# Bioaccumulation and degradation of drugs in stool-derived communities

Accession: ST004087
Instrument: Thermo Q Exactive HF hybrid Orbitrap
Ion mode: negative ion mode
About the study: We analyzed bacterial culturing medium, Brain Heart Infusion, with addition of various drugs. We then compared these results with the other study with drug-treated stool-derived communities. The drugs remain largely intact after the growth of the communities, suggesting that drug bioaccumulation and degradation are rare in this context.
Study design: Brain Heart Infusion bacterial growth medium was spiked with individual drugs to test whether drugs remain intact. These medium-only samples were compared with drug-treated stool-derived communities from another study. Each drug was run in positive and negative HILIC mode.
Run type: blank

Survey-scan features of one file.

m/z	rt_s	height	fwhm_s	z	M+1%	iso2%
307.856	72	3.3e4	9	-	-	-
65.014	72	2.9e4	4	-	-	-
431.034	72	2.5e4	3	-	-	-
335.014	72	4.6e4	57	-	-	-
147.010	72	3.4e4	3	-	-	-
265.989	73	2.9e4	4	-	-	-
100.953	73	2.8e4	3	-	-	-
413.042	73	2.7e4	3	-	-	-
112.040	73	2.6e4	4	-	-	-
122.975	73	2.6e4	3	-	-	-
238.978	73	2.3e4	3	-	-	-
222.999	73	7.7e4	49	-	-	-
334.997	73	4.6e4	15	-	-	-
140.035	73	4.1e4	62	-	-	-
243.007	73	4.0e4	6	-	-	-
185.002	73	3.9e4	8	-	-	-
198.018	73	3.6e4	2	-	-	-
383.034	73	3.5e4	10	-	-	-
102.984	73	2.8e4	4	-	-	-
358.996	73	2.7e4	3	-	-	-
397.013	73	2.7e4	2	-	-	-
197.002	73	2.6e4	4	-	-	-
359.033	73	2.6e4	2	-	-	-
143.864	73	4.2e4	31	-	-	-
252.994	73	3.6e4	7	-	-	-
123.008	73	3.5e4	21	-	-	-
82.953	73	3.4e4	8	-	-	-
325.031	73	3.2e4	4	-	-	-
278.188	73	3.0e4	7	-	-	-
379.022	73	2.9e4	5	-	-	-
407.034	73	2.5e4	5	-	-	-
355.003	74	3.5e4	2	-	-	-
206.988	74	3.5e4	5	-	-	-
200.034	74	2.8e4	2	-	-	-
163.021	74	2.8e4	4	-	-	-
164.035	74	2.6e4	3	-	-	-
427.041	74	4.1e4	19	-	-	-
197.045	74	3.5e4	6	-	-	-
110.024	74	3.2e4	5	-	-	-
329.043	74	3.1e4	2	-	-	-
298.943	74	2.9e4	2	-	-	-
161.002	74	2.8e4	3	-	-	-
349.049	74	2.8e4	10	-	-	-
187.928	74	2.7e4	2	-	-	-
298.996	74	2.6e4	4	-	-	-
85.003	74	2.5e4	5	-	-	-
263.014	74	4.6e4	21	-	-	-
283.002	74	3.8e4	6	-	-	-
248.999	74	3.7e4	12	-	-	-
163.897	74	3.4e4	21	-	-	-
118.924	74	2.9e4	6	-	-	-
259.082	74	2.3e4	5	-	-	-
126.019	75	3.2e4	9	-	-	-
192.992	75	3.1e4	5	-	-	-
139.001	75	2.9e4	1	-	-	-
103.000	75	2.2e4	2	-	-	-
433.012	75	4.1e4	6	-	-	-
142.928	75	3.8e4	10	-	-	-
387.010	75	2.9e4	5	-	-	-
387.842	75	2.8e4	8	-	-	-
68.984	75	2.6e4	6	-	-	-
113.060	75	2.5e4	2	-	-	-
431.016	75	3.7e4	26	-	-	-
120.990	75	3.3e4	7	-	-	-
399.046	75	2.8e4	3	-	-	-
134.894	75	2.8e4	3	-	-	-
203.013	76	4.5e4	17	-	-	-
357.000	76	3.8e4	25	-	-	-
180.027	76	3.6e4	15	-	-	-
289.029	76	3.5e4	4	-	-	-
90.933	76	3.2e4	15	-	-	-
357.038	76	3.0e4	2	-	-	-
215.877	76	3.0e4	4	-	-	-
467.034	76	2.9e4	5	-	-	-
242.990	76	2.8e4	3	-	-	-
245.103	76	2.8e4	5	-	-	-
186.113	76	2.8e4	4	-	-	-
264.947	76	2.7e4	5	-	-	-
107.024	76	2.6e4	2	-	-	-
192.933	76	2.3e4	3	-	-	-
219.845	76	3.7e4	21	-	-	-
381.036	76	2.9e4	9	-	-	-
477.038	76	2.8e4	4	-	-	-
260.998	76	2.6e4	3	-	-	-
367.003	76	4.8e4	18	-	-	-
145.086	76	4.1e4	25	-	-	-
212.916	76	3.6e4	18	-	-	-
247.020	76	3.0e4	3	-	-	-
295.041	76	2.4e4	4	-	-	-
296.999	77	3.8e4	3	-	-	-
411.046	77	3.8e4	21	-	-	-
347.016	77	3.8e4	8	-	-	-
238.995	77	3.6e4	21	-	-	-
463.022	77	3.1e4	3	-	-	-
102.931	77	2.7e4	2	-	-	-
78.918	77	2.9e4	2	-	-	-
144.041	77	2.8e4	5	-	-	-
157.050	77	9.5e4	9	-	-	-
90.988	77	6.3e4	2	-	-	-
153.055	77	4.3e4	13	-	-	-
